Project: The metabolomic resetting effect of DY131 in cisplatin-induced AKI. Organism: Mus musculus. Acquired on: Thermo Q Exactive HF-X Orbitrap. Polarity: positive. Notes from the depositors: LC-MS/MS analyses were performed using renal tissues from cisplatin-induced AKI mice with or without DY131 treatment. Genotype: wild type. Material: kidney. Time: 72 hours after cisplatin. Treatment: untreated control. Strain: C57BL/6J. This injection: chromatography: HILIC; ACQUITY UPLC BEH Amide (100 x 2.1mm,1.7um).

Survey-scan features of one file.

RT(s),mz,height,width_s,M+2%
199,194.1,1.0e5,23,-
199,120.1,1.0e5,15,-
199,392.3,9.7e4,5,-
199,248.1,7.0e4,7,-
199,212.1,6.5e4,16,-
199,158.1,5.3e4,6,-
200,220.0,3.4e5,8,-
200,201.0,1.6e5,20,-
200,690.6,1.4e5,6,-
200,253.1,1.1e5,19,-
200,722.0,1.1e5,5,-
200,225.0,8.6e4,11,-
200,116.1,8.4e4,21,-
200,721.5,7.6e4,5,-
200,245.1,6.6e4,7,-
200,193.1,6.5e4,6,-
201,174.1,3.3e5,4,-
201,675.5,1.9e5,6,-
201,470.3,1.6e5,4,-
201,151.1,6.1e4,15,-
201,105.0,4.9e4,7,-
202,358.2,1.3e5,5,-
202,195.0,1.0e5,21,-
202,95.1,7.5e4,20,-
202,187.1,6.2e4,5,-
202,231.0,3.9e4,5,-
202,158.1,2.4e5,5,-
202,315.2,2.0e5,5,-
202,140.1,1.4e5,8,-
203,198.1,3.4e5,5,-
203,799.7,2.6e5,5,-
203,242.1,2.0e5,7,-
203,835.7,1.1e5,5,-
203,199.1,9.1e4,20,-
203,834.6,5.7e4,5,-
204,257.1,1.7e5,5,-
204,282.1,9.0e4,4,-
205,757.6,3.4e5,5,-
205,214.1,1.8e5,18,-
205,186.0,1.4e5,5,-
